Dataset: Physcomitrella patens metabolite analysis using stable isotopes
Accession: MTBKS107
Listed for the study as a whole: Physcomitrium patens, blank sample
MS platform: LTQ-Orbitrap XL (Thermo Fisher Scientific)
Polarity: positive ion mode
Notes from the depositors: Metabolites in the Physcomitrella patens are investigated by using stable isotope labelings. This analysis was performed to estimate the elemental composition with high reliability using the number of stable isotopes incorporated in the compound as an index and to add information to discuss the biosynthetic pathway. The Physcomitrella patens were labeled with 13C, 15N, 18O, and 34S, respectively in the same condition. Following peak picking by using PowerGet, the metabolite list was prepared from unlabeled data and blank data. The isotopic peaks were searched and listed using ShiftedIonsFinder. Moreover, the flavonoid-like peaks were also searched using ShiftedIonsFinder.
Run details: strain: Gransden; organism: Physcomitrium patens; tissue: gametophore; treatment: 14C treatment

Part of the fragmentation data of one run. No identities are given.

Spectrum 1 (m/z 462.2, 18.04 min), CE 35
tall [33-100%]: 147.1	148.1	282.8	283.8
medium [8-33%]: 282.0
short [0-8%]: 444.2	445.3

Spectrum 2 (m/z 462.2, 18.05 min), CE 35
tall [33-100%]: 147.1	148.1	149.0	282.7	283.8	284.8
medium [8-33%]: 446.2
short [0-8%]: 445.3	447.3	455.0

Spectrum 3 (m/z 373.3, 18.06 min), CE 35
tall [33-100%]: 314.3
medium [8-33%]: 244.3	363.9
short [0-8%]: 286.3	364.8

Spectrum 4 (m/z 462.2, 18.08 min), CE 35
tall [33-100%]: 147.1	282.8
medium [8-33%]: 148.1	282.0	283.9
short [0-8%]: 443.2	444.1	445.0

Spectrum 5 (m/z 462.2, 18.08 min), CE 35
tall [33-100%]: 147.1	148.1	282.7	283.8
short [0-8%]: 281.6	445.2

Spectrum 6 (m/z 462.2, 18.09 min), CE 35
tall [33-100%]: 147.1	148.0	149.2	282.9	283.8	284.8
medium [8-33%]: 282.2	446.2
short [0-8%]: 418.6	445.3

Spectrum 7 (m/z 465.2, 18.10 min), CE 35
tall [33-100%]: 147.1	148.1	149.1	150.2	283.9	284.8	285.8	447.3
medium [8-33%]: 282.3	283.2

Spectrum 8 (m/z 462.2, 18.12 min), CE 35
tall [33-100%]: 147.0	282.8
short [0-8%]: 281.9	443.4	444.2

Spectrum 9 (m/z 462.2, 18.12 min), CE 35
tall [33-100%]: 147.0	148.1	282.8	283.9
medium [8-33%]: 282.0	445.3
short [0-8%]: 454.3

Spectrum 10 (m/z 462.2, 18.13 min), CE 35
tall [33-100%]: 147.0	148.1	149.1	282.9	283.8	284.8	446.2
short [0-8%]: 171.2	282.2	446.9

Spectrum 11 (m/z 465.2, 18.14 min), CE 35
tall [33-100%]: 147.0	148.1	149.1	284.8	285.8	447.2
medium [8-33%]: 150.0	282.9	283.9	456.2

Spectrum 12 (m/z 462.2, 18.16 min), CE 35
tall [33-100%]: 147.0	282.8
medium [8-33%]: 444.2
short [0-8%]: 281.7	299.3	443.3	452.6	453.4

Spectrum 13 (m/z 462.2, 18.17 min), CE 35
tall [33-100%]: 147.1	148.1	282.8	283.8
medium [8-33%]: 281.9	445.0	454.0
short [0-8%]: 441.5	446.1

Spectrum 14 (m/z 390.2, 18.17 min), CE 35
tall [33-100%]: 261.2
short [0-8%]: 132.1	243.3	244.2	248.9	372.2

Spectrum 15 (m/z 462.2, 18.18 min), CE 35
tall [33-100%]: 446.2
medium [8-33%]: 147.1	148.1	149.1	283.3	284.1	284.9
short [0-8%]: 171.1	282.3	454.7

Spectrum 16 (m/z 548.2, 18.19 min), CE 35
tall [33-100%]: 395.0	396.1	397.1	513.1	514.1
medium [8-33%]: 377.1	378.1	494.9	495.9	515.1

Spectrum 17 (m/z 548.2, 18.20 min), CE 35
tall [33-100%]: 396.3	397.2	514.9
medium [8-33%]: 379.2	461.0	497.0	532.5
short [0-8%]: 378.1	479.1	514.0

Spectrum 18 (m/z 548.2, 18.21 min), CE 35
tall [33-100%]: 395.0	513.0
medium [8-33%]: 377.1	458.9	495.0	530.8
short [0-8%]: 265.1	282.9	494.2	530.1

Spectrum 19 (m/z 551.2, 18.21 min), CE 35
tall [33-100%]: 397.1	398.2	497.9	515.5	516.2
medium [8-33%]: 379.1	380.2	396.1	533.0	533.7

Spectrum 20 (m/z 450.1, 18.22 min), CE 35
tall [33-100%]: 415.0	432.6
medium [8-33%]: 209.2	230.8	249.1	303.2	378.9	396.3	396.9	431.5

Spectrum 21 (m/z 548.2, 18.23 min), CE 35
tall [33-100%]: 395.1	396.1	513.1	514.0	515.1
medium [8-33%]: 377.2	378.1	397.2	494.9	496.0

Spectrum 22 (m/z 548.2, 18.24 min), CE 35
tall [33-100%]: 396.2	397.1	515.1
medium [8-33%]: 379.1	460.8	497.1	514.2	532.1	532.8
short [0-8%]: 395.1

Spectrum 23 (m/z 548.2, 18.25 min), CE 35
tall [33-100%]: 395.1	513.1
medium [8-33%]: 265.1	282.8	377.1	495.1	512.3	530.4	531.0
short [0-8%]: 458.9

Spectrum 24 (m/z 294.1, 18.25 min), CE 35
tall [33-100%]: 204.9	277.0
medium [8-33%]: 190.1	248.2	249.2	276.3
short [0-8%]: 191.2	208.1	253.1	258.0

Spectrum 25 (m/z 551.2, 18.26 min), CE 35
tall [33-100%]: 398.1	516.0
medium [8-33%]: 380.1	397.2	498.1	533.3	533.9
short [0-8%]: 379.1	396.2	480.1

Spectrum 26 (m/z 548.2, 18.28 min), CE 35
tall [33-100%]: 395.1	396.1	397.2	513.1	514.0	515.1
medium [8-33%]: 377.2	495.0	496.0	531.8

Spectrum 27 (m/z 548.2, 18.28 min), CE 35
tall [33-100%]: 397.2	515.0
medium [8-33%]: 378.1	379.2	396.1	497.0	514.3	532.8
short [0-8%]: 461.0	532.0

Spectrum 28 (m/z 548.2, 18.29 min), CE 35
tall [33-100%]: 395.2	513.2
medium [8-33%]: 265.2	282.9	377.1	394.6	495.2	512.5	530.1	530.8

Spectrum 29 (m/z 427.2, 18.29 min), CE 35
tall [33-100%]: 295.1
short [0-8%]: 150.1	282.2	409.2

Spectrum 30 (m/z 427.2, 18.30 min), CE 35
tall [33-100%]: 295.1	296.1	369.3
medium [8-33%]: 419.0
short [0-8%]: 150.1	382.1	410.1

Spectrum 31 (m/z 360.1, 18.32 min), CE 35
tall [33-100%]: 163.1	181.0
medium [8-33%]: 180.4	325.0
short [0-8%]: 164.1	182.2	198.1	326.1

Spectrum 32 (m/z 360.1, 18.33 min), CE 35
tall [33-100%]: 163.1	181.0
medium [8-33%]: 164.1	182.1	326.0
short [0-8%]: 198.0	325.2	343.2

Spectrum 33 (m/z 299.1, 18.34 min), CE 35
tall [33-100%]: 163.0
short [0-8%]: 253.2	258.0	281.2

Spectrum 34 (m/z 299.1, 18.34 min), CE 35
tall [33-100%]: 163.0	164.1
medium [8-33%]: 282.0
short [0-8%]: 254.1	258.9	283.1

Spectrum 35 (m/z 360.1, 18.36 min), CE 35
tall [33-100%]: 163.1	181.1
medium [8-33%]: 182.1	325.0
short [0-8%]: 164.1	180.3	198.0	326.1	342.8

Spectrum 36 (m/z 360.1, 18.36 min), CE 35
tall [33-100%]: 163.1	181.0
medium [8-33%]: 164.1	182.1	326.1
short [0-8%]: 198.1	199.2	301.4	325.4	343.0

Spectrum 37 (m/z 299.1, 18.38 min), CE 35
tall [33-100%]: 163.1
medium [8-33%]: 281.0
short [0-8%]: 167.2	168.2	169.1	170.2	253.3	258.1	282.1	283.1

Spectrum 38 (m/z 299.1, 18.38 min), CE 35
tall [33-100%]: 163.1	164.1
medium [8-33%]: 282.1	283.2
short [0-8%]: 168.3	170.2	171.2	258.3	259.0	276.8

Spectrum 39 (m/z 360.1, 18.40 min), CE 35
tall [33-100%]: 163.1	181.1
medium [8-33%]: 182.1	198.0	325.0
short [0-8%]: 164.1	180.1	300.1	326.0	341.2

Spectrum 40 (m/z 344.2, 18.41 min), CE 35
tall [33-100%]: 327.2

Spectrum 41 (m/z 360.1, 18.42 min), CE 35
tall [33-100%]: 163.2	181.0
medium [8-33%]: 164.1	182.1	326.1
short [0-8%]: 198.0	301.4	302.4	325.3	343.0

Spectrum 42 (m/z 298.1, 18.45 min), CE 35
tall [33-100%]: 167.2	168.1	169.1
medium [8-33%]: 121.1	122.1	123.2	166.2	281.2
short [0-8%]: 120.1	280.2

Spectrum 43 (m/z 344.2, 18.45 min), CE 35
tall [33-100%]: 327.2

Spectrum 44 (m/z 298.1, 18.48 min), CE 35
tall [33-100%]: 167.1	168.2	169.2
medium [8-33%]: 121.1	122.2	123.1	166.2	281.1
short [0-8%]: 120.2	280.2

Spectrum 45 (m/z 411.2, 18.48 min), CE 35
tall [33-100%]: 145.1	375.1	393.2
medium [8-33%]: 163.1	331.2	352.3	392.5
short [0-8%]: 125.2	127.2	351.3

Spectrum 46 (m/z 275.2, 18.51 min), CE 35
tall [33-100%]: 100.1
medium [8-33%]: 170.1	229.3	231.2
short [0-8%]: 85.0	86.2	102.1

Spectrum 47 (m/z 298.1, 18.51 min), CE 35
tall [33-100%]: 167.2	168.1	169.1
medium [8-33%]: 120.1	121.1	122.1	123.2	166.2	281.1
short [0-8%]: 280.1

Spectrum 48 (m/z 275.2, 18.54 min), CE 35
tall [33-100%]: 100.1
medium [8-33%]: 170.1	229.2	231.2
short [0-8%]: 85.0	86.2	102.1

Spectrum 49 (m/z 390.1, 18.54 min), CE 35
tall [33-100%]: 149.1	189.1	191.1	233.1	301.1	319.1	337.0	354.8
medium [8-33%]: 215.2	266.1

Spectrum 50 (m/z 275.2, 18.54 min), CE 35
tall [33-100%]: 100.1	101.1
medium [8-33%]: 170.2	171.2	230.3	232.2
short [0-8%]: 85.1	86.1	229.4	231.2

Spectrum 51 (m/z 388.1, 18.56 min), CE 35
tall [33-100%]: 149.1	189.1	191.1	233.1	301.0	319.0	337.0	355.0
medium [8-33%]: 215.1	266.1

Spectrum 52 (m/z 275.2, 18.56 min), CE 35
tall [33-100%]: 100.1
medium [8-33%]: 170.2	229.2	231.2
short [0-8%]: 85.1	86.1	102.0

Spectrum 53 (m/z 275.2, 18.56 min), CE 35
tall [33-100%]: 100.1	101.1
medium [8-33%]: 170.1	171.2	230.2	232.2
short [0-8%]: 85.1	86.1	229.4	231.4

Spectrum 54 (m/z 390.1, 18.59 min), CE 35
tall [33-100%]: 149.1	189.1	191.1	233.1	301.0	319.0	337.0	355.1
medium [8-33%]: 215.1	266.1

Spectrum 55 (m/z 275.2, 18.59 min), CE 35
tall [33-100%]: 100.1
medium [8-33%]: 170.2	229.2	231.2
short [0-8%]: 85.1	86.2	102.1	258.2

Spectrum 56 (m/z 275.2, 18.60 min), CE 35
tall [33-100%]: 100.1	101.1
medium [8-33%]: 170.1	171.2	230.3	232.2
short [0-8%]: 86.1	229.3	231.3	259.1

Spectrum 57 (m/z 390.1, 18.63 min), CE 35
tall [33-100%]: 149.1	189.1	191.1	233.1	301.0	318.9	337.1	355.0
medium [8-33%]: 215.1	266.0

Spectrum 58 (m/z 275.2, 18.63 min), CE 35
tall [33-100%]: 100.1
medium [8-33%]: 170.1	229.2	231.2	258.2
short [0-8%]: 85.1	86.2	102.1	154.2	257.2

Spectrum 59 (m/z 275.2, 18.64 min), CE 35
tall [33-100%]: 100.1	101.1
medium [8-33%]: 171.2	230.2	232.2	234.9	259.2
short [0-8%]: 86.2	170.1	258.1

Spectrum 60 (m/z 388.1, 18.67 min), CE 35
tall [33-100%]: 149.1	189.1	191.1	233.1	301.1	319.0	337.2	355.0	379.9
medium [8-33%]: 336.5

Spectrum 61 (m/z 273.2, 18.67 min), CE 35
tall [33-100%]: 100.0
medium [8-33%]: 170.2	229.2	231.3	257.2	258.3
short [0-8%]: 85.1	86.1	154.1	197.2

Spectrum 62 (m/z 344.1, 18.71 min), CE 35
tall [33-100%]: 147.1	148.0	165.1	166.1
medium [8-33%]: 180.1	181.1	182.0	310.0
short [0-8%]: 183.1	327.3

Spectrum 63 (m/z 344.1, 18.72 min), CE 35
tall [33-100%]: 147.1	148.1	149.2	165.0	166.0	167.2	311.0
medium [8-33%]: 181.1	182.1	310.4

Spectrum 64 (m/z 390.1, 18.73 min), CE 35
tall [33-100%]: 189.1	191.0	233.1	319.0	336.9	380.5	381.3
medium [8-33%]: 149.2	266.1	301.0

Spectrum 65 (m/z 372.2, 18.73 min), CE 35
tall [33-100%]: 311.3	312.3	313.3	327.2	362.7	363.5
medium [8-33%]: 255.2	350.0	354.1	356.2

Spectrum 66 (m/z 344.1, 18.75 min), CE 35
tall [33-100%]: 147.0	148.1	165.0	166.1
medium [8-33%]: 180.1	181.1	182.0	309.9
short [0-8%]: 183.0	327.3

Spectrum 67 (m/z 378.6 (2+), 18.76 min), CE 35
tall [33-100%]: 369.8
medium [8-33%]: 309.2	318.3
short [0-8%]: 220.1	355.8	364.5	519.1	617.3	635.2

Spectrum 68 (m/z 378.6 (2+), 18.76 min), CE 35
tall [33-100%]: 369.9
medium [8-33%]: 309.4	318.2
short [0-8%]: 220.2	318.9	355.9	370.8	519.2	635.1

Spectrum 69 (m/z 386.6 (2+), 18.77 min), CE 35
tall [33-100%]: 377.8
short [0-8%]: 220.2	341.2	363.6	368.0	370.9	535.2

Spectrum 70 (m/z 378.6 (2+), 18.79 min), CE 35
tall [33-100%]: 369.9
medium [8-33%]: 309.3	318.4	370.7
short [0-8%]: 220.2	319.2	346.8	355.7	617.1	635.1

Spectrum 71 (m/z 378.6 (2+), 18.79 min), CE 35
tall [33-100%]: 370.0
medium [8-33%]: 309.4	318.4
short [0-8%]: 220.2	355.9	364.9	617.2	635.2

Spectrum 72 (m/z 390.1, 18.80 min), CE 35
tall [33-100%]: 149.1	189.1	191.1	233.1	301.1	318.9	337.0	380.5
medium [8-33%]: 248.1	372.4

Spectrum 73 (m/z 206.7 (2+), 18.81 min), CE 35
tall [33-100%]: 130.1	224.2
medium [8-33%]: 126.1	131.1	225.3
short [0-8%]: 173.2	240.2	283.2	341.3	342.3

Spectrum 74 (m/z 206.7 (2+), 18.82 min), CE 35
tall [33-100%]: 130.1	224.2
medium [8-33%]: 126.1	131.1	225.2	226.2
short [0-8%]: 132.2	173.2	240.2	241.2

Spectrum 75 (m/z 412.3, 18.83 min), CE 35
tall [33-100%]: 283.2	353.3
medium [8-33%]: 325.4

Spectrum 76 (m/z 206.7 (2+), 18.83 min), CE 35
tall [33-100%]: 130.1	224.3
medium [8-33%]: 126.1	131.1	225.2
short [0-8%]: 127.2	132.1	173.2	240.2	341.3

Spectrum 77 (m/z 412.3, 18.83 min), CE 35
tall [33-100%]: 283.3	284.3	353.2	354.3
medium [8-33%]: 325.3	326.4

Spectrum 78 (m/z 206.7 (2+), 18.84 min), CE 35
tall [33-100%]: 130.1	131.1	224.2	225.2
medium [8-33%]: 126.1	127.2	132.1	226.2	342.3
short [0-8%]: 173.2

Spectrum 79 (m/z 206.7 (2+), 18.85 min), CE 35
tall [33-100%]: 130.1	224.2
medium [8-33%]: 126.1	131.1	225.2
short [0-8%]: 132.1	173.2	226.2	240.2	341.3

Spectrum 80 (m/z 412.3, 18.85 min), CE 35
tall [33-100%]: 283.2	353.3
medium [8-33%]: 325.3

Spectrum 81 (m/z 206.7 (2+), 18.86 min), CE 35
tall [33-100%]: 130.1	224.2
medium [8-33%]: 126.2	131.1	225.2	240.2
short [0-8%]: 132.1	173.2	241.2	341.3

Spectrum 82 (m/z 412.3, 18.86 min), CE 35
tall [33-100%]: 283.2	284.2	353.3	354.3
medium [8-33%]: 325.3	326.3

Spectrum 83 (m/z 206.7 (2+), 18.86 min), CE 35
tall [33-100%]: 130.0	131.1	224.3	225.2
medium [8-33%]: 126.1	127.1	132.1	226.3
short [0-8%]: 173.3	241.2

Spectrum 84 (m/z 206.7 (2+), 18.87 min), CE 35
tall [33-100%]: 130.1	131.1	224.2
medium [8-33%]: 126.1	132.2	225.2	226.2
short [0-8%]: 127.2	173.3	240.2

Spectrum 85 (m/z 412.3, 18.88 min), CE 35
tall [33-100%]: 283.2	353.2
medium [8-33%]: 325.3

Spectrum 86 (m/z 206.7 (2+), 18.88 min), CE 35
tall [33-100%]: 130.1	224.3
medium [8-33%]: 126.2	131.0	225.2	240.2
short [0-8%]: 132.2	173.2	226.3	341.3

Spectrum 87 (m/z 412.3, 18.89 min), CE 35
tall [33-100%]: 283.2	284.3	353.3	354.2
medium [8-33%]: 325.3	326.3

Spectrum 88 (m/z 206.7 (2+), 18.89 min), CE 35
tall [33-100%]: 130.1	131.1	224.2	225.3
medium [8-33%]: 126.1	127.2	132.1	226.2
short [0-8%]: 241.2	342.3

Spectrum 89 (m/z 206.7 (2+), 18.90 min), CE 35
tall [33-100%]: 130.1	224.3
medium [8-33%]: 126.2	131.1	132.1	225.2
short [0-8%]: 127.1	173.2	226.2	240.2

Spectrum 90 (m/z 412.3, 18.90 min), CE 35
tall [33-100%]: 283.2	353.3
medium [8-33%]: 325.4

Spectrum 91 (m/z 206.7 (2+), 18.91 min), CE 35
tall [33-100%]: 130.1	224.2
medium [8-33%]: 126.1	131.0	225.3
short [0-8%]: 127.3	132.1	173.2	240.2	341.3

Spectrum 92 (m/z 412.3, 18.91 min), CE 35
tall [33-100%]: 283.3	284.3	354.3
medium [8-33%]: 326.3	353.3
short [0-8%]: 325.4

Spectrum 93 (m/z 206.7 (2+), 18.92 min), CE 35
tall [33-100%]: 130.0	131.1	224.2	225.2
medium [8-33%]: 126.1	127.2	132.1	226.3
short [0-8%]: 241.3	342.3

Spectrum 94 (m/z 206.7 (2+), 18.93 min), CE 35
tall [33-100%]: 130.0	224.2
medium [8-33%]: 126.1	131.1	225.2
short [0-8%]: 127.1	132.1	173.2	226.3	240.2

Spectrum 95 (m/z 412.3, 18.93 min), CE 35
tall [33-100%]: 283.2	353.3
medium [8-33%]: 325.3
short [0-8%]: 255.3

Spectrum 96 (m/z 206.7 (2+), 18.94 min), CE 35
tall [33-100%]: 130.1	224.3
medium [8-33%]: 126.1	131.1	225.2
short [0-8%]: 132.1	173.2	226.2	240.2	341.3

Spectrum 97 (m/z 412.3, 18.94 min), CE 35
tall [33-100%]: 283.2	284.2	353.3	354.3
medium [8-33%]: 325.3	326.3

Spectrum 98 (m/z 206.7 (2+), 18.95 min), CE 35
tall [33-100%]: 130.1	131.1	224.2	225.2
medium [8-33%]: 126.1	127.3	132.1	226.2
short [0-8%]: 173.2	241.3

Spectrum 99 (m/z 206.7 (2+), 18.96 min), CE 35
tall [33-100%]: 130.0	224.2
medium [8-33%]: 126.1	131.1	132.1	225.2
short [0-8%]: 173.2	226.3	240.2	341.4

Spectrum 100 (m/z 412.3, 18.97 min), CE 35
tall [33-100%]: 283.2	353.3
medium [8-33%]: 325.3

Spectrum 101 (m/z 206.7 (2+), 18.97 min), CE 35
tall [33-100%]: 130.1	224.2
medium [8-33%]: 126.1	131.1	225.2
short [0-8%]: 132.1	173.2	226.2	240.3	341.3

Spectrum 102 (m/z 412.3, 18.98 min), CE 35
tall [33-100%]: 283.2	284.2	353.4	354.4
medium [8-33%]: 326.3
short [0-8%]: 325.4	404.1	404.8

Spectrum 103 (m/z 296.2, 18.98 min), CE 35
tall [33-100%]: 162.2
medium [8-33%]: 278.3
short [0-8%]: 147.2	163.2	204.2

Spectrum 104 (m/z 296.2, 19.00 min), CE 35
tall [33-100%]: 162.1	163.1
medium [8-33%]: 278.2	279.2
short [0-8%]: 147.2	204.2	296.2

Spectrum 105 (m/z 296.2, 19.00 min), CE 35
tall [33-100%]: 162.1	163.1
medium [8-33%]: 279.3
short [0-8%]: 164.3	205.2	231.3	261.2	280.3

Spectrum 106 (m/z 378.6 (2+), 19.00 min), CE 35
tall [33-100%]: 369.8
short [0-8%]: 309.2	318.3

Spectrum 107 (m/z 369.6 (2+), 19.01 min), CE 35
tall [33-100%]: 301.3	360.9
medium [8-33%]: 292.4	309.4	346.9	468.2	555.3
short [0-8%]: 164.1	287.3	331.1

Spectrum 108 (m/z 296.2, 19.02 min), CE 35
tall [33-100%]: 163.2	164.2	280.2
medium [8-33%]: 162.1
short [0-8%]: 148.1	165.2	206.2	232.3	262.2	281.2

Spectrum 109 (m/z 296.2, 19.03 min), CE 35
tall [33-100%]: 162.1	163.2
medium [8-33%]: 278.2	279.3
short [0-8%]: 147.2	204.2	296.2

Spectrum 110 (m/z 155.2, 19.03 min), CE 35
tall [33-100%]: 73.0
medium [8-33%]: 114.0

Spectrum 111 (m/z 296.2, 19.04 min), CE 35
tall [33-100%]: 162.2	163.2	279.2
short [0-8%]: 147.1	205.2	231.3	255.9	261.3	278.4	281.2

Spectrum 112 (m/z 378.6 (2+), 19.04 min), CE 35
tall [33-100%]: 369.8
short [0-8%]: 309.3	318.3

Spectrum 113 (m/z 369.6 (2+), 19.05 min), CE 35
tall [33-100%]: 301.3	360.7	361.4
medium [8-33%]: 287.4	292.2	309.1	331.2	346.8	468.2	555.3

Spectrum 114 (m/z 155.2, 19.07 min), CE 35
tall [33-100%]: 73.1
short [0-8%]: 74.1	114.0

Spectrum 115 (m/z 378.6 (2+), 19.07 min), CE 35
tall [33-100%]: 369.8
short [0-8%]: 309.3	318.2	364.9

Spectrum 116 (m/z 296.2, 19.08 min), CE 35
tall [33-100%]: 162.1
medium [8-33%]: 278.2
short [0-8%]: 147.1	163.2	204.3	279.3	296.2

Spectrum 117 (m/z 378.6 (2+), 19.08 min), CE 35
tall [33-100%]: 369.9
short [0-8%]: 309.4	318.4	355.9	364.9	370.7

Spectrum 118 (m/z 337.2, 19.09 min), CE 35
tall [33-100%]: 136.2	162.1	165.1	182.2	208.2	250.2
medium [8-33%]: 126.2	232.2	278.3	319.2
